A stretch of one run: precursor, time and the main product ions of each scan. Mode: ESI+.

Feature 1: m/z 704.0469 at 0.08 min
602.026	9
603.017	5
644.011	100
645.008	17
646.003	5

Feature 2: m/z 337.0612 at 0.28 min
103.983	5
132.002	55
134.017	5
138.052	14
145.981	3
146.018	37
160.034	9
164.030	4
175.045	23
178.008	25
182.041	4
189.061	8
190.007	4
191.076	4
203.039	6
203.076	36
204.024	68
205.027	5
217.055	8
221.049	12
221.087	8
233.050	19
235.065	8
247.064	10
261.045	14
279.056	69
280.059	7
337.061	100

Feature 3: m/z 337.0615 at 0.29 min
103.983	9
120.001	6
132.002	44
134.018	5
138.052	20
146.018	39
160.032	8
164.028	6
174.011	6
175.045	24
178.007	31
189.061	8
203.041	5
203.077	37
204.023	77
204.078	8
217.057	10
221.049	11
231.054	4
233.051	27
235.065	8
247.065	10
261.045	14
279.057	75
280.057	11
289.064	8
317.056	9
337.061	100

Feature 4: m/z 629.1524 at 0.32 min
160.064	4
204.023	3
279.055	3
293.099	5
315.079	14
337.060	100
338.065	14
339.063	4

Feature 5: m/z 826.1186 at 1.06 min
146.061	5
188.070	33
189.071	9
205.096	9
249.059	4
622.027	100
623.033	17
644.019	6

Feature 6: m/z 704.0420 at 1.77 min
602.031	7
644.011	100
645.015	12

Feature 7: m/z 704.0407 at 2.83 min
84.079	4
602.017	6
644.008	100
645.008	11

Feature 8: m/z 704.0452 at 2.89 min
602.032	5
644.009	100
645.017	28

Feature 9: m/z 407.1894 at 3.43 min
341.235	5
349.182	42
350.191	12
359.239	5
407.189	100

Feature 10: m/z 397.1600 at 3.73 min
140.067	2
224.881	2
361.182	8
362.189	2
397.160	100

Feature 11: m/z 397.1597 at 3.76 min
234.151	4
361.177	4
397.159	100

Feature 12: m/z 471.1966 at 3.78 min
161.017	2
270.092	2
311.077	2
353.096	2
435.222	11
436.221	2
468.251	2
471.197	100

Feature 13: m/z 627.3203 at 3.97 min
415.982	3
542.008	7
569.309	7
623.962	2
624.035	31
625.036	5
627.319	100

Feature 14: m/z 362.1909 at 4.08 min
161.064	18
218.154	22
246.080	15
249.040	17
362.189	100

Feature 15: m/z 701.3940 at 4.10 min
90.976	5
644.012	34
645.011	6
701.394	100

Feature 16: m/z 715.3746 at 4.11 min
216.122	4
657.375	5
715.372	100

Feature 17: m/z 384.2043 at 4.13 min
84.959	5
89.058	6
359.680	5
381.699	5
382.207	5
384.204	100

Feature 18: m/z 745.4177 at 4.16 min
128.067	6
270.980	5
745.418	100

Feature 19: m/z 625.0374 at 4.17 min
393.971	3
413.975	2
455.988	2
475.994	3
477.989	4
540.006	13
558.017	4
622.029	100
623.031	19

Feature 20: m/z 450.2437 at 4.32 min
133.088	7
233.071	6
391.163	5
450.241	100

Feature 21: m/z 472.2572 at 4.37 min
133.084	10
186.152	5
469.244	5
469.748	6
472.254	100

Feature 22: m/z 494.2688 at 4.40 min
89.057	1
90.060	1
133.084	3
166.089	1
177.114	2
221.139	1
491.156	3
491.261	3
491.764	3
492.162	2
492.294	3
494.269	100

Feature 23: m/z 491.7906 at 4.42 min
89.060	10
133.086	6
177.112	8
417.205	6
435.213	5
453.184	12
489.162	100
490.165	17

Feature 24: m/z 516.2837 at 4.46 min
133.085	3
516.283	100

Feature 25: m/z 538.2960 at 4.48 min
133.086	2
135.081	1
144.075	1
177.113	1
209.118	2
221.139	1
535.290	2
535.784	1
536.292	1
538.296	100

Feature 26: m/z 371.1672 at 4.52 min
100.974	6
221.965	6
247.930	7
297.986	6
371.167	100

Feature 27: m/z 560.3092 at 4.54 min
144.074	2
387.211	2
557.303	3
557.806	2
560.310	100

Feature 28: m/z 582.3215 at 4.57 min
133.082	2
144.073	1
177.110	1
579.309	2
579.814	1
580.313	1
580.806	1
582.322	100

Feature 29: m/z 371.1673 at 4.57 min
247.937	3
276.486	3
279.475	4
288.486	4
290.477	4
297.487	6
298.484	5
299.482	4
317.494	3
371.167	100

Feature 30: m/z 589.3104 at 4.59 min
89.058	7
133.086	5
144.076	7
177.111	5
561.312	4
587.262	4
589.313	100

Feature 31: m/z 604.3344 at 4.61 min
89.059	2
90.976	1
117.091	1
133.086	2
135.001	2
144.075	1
177.115	1
601.328	2
601.829	2
604.335	100

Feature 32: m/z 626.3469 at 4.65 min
133.084	2
394.974	3
476.992	2
477.989	3
478.993	2
541.009	9
542.015	2
559.020	4
622.028	3
623.032	100
624.034	25
626.344	13

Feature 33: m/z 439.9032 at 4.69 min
89.059	7
246.221	9
247.131	4
270.205	4
274.216	92
275.223	14
276.223	4
292.231	13
438.235	5
438.285	100

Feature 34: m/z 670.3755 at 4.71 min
622.029	23
623.030	6
670.376	100

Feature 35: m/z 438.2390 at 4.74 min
94.065	6
133.084	7
212.118	22
247.132	8
274.215	100
275.219	19
292.230	18
381.191	7
418.253	8
438.238	63

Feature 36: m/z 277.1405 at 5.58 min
154.078	2
171.036	3
173.051	5
201.046	100
202.049	8
212.945	3
219.056	47
220.061	3
277.141	6

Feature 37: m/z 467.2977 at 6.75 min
327.199	5
465.287	20
467.296	100

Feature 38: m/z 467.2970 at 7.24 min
385.290	6
429.335	4
450.268	5
465.285	7
467.297	100

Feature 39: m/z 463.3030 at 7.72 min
147.114	5
165.090	81
343.219	9
346.241	9
463.304	100

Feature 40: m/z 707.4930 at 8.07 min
425.286	5
705.410	3
707.492	100

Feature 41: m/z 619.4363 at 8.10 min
267.941	3
269.936	5
289.945	6
290.925	4
291.935	5
309.949	5
311.949	3
331.954	13
351.961	10
352.946	3
353.959	3
354.949	3
373.967	4
391.971	3
393.971	24
395.964	5
413.978	15
415.972	12
455.989	18
457.983	7
475.992	26
477.989	36
478.976	4
540.007	100
541.010	10
558.018	35
559.026	3
619.440	89

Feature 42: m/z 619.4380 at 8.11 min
125.992	4
269.937	4
287.946	4
289.943	10
290.924	6
291.938	5
309.956	4
329.959	4
331.951	10
333.949	4
349.966	4
351.961	9
352.944	4
353.954	5
393.972	24
395.967	5
411.982	4
413.977	16
414.966	4
415.973	19
455.988	21
457.981	9
475.994	24
477.988	47
540.006	100
541.006	9
558.017	36
619.439	90

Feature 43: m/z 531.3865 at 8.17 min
307.190	3
528.394	12
529.354	2
529.404	5
531.388	100

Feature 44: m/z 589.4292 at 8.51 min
520.267	5
553.354	3
587.549	42
589.429	100

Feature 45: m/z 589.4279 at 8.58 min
343.227	2
345.232	4
520.263	2
531.308	3
587.549	41
589.429	100

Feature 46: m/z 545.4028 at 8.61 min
123.045	2
487.378	2
507.302	2
545.404	100

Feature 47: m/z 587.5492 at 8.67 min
584.389	5
587.550	100

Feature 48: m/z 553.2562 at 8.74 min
298.350	5
299.358	2
419.186	4
550.628	100
551.357	3
551.632	37
553.256	66

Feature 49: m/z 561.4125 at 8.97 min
181.082	2
267.119	3
281.174	3
282.278	9
301.206	3
309.327	3
310.311	16
327.333	6
337.240	2
339.253	3
559.418	59
559.521	3
561.414	100

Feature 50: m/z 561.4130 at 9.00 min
282.279	11
283.187	3
309.330	4
310.311	17
339.252	14
559.053	3
559.131	100
559.289	3
559.414	24
561.413	47

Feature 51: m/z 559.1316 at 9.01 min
80.948	3
223.060	3
225.042	4
259.127	3
281.173	4
299.062	3
339.249	7
557.381	3
559.129	100

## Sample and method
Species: Homo sapiens
Instrument: maXis
Preparation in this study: C18 reversed-phase UPLC coupled to a Bruker Daltonics maXis Impact QTOF mass spectrometer for untargeted metabolomics.
Sample: method: C18 RP-UPLC, Bruker maXis Impact
Dataset: ONR Fecal match - ONR Plasma match
MassIVE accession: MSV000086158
